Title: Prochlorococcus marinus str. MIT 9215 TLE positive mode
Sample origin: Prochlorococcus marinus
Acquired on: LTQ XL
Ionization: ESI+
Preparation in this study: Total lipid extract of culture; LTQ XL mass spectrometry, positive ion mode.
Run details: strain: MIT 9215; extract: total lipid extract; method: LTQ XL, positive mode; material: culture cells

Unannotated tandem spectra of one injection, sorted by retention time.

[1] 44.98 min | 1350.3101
- 1081.551[29]
- 1263.569[26]
- 1300.729[86]
- 1312.520[35]
- 1313.180[45]
- 1316.747[31]
- 1319.507[100]
- 1325.924[47]
- 1327.294[30]
- 1331.168[56]

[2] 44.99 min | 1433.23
- 1384.257[32]
- 1393.769[24]
- 1397.235[21]
- 1398.435[23]
- 1406.439[31]
- 1408.467[23]
- 1409.952[27]
- 1412.042[29]
- 1413.426[30]
- 1417.933[100]

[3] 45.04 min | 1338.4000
- 1141.267[74]
- 1200.624[73]
- 1201.584[56]
- 1271.214[68]
- 1298.894[100]
- 1300.702[65]
- 1306.966[54]
- 1317.967[81]
- 1318.878[54]
- 1320.703[49]

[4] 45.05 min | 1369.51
- 1299.542[62]
- 1318.642[59]
- 1328.736[77]
- 1331.544[69]
- 1334.112[72]
- 1336.766[69]
- 1337.801[61]
- 1345.040[88]
- 1346.554[64]
- 1350.276[100]

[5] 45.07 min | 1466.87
- 1336.101[15]
- 1367.022[21]
- 1394.824[18]
- 1401.373[35]
- 1404.937[100]
- 1413.668[19]
- 1429.914[19]
- 1438.209[28]
- 1442.777[26]
- 1444.547[15]

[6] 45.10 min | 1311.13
- 1208.472[27]
- 1211.854[24]
- 1240.558[27]
- 1246.362[23]
- 1261.656[100]
- 1266.836[29]
- 1275.255[27]
- 1282.351[57]
- 1286.254[42]
- 1292.869[27]

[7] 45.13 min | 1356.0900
- 1064.259[57]
- 1186.579[43]
- 1207.201[48]
- 1232.560[49]
- 1294.897[48]
- 1313.538[55]
- 1314.607[100]
- 1318.411[37]
- 1327.175[62]
- 1337.303[37]

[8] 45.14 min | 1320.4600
- 978.037[18]
- 989.926[28]
- 1089.983[36]
- 1189.982[100]
- 1227.836[15]
- 1252.165[12]
- 1271.904[16]
- 1292.672[35]
- 1295.708[14]
- 1301.896[17]

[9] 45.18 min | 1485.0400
- 1165.727[19]
- 1381.472[22]
- 1431.005[21]
- 1434.852[17]
- 1436.903[48]
- 1443.209[21]
- 1445.037[100]
- 1448.634[21]
- 1452.035[38]
- 1466.439[39]

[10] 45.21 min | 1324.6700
- 1085.387[8]
- 1238.871[7]
- 1240.689[8]
- 1264.407[6]
- 1273.587[6]
- 1289.964[9]
- 1299.627[5]
- 1302.130[19]
- 1306.529[7]
- 1322.943[100]

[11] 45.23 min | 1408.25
- 1355.239[21]
- 1361.092[24]
- 1365.435[100]
- 1372.094[39]
- 1373.797[20]
- 1375.681[44]
- 1377.923[36]
- 1388.609[30]
- 1389.484[21]
- 1390.397[29]

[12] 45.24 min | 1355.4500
- 958.598[17]
- 1287.567[22]
- 1311.492[52]
- 1313.385[16]
- 1319.785[24]
- 1321.644[34]
- 1324.938[100]
- 1334.108[20]
- 1335.181[38]
- 1336.289[23]
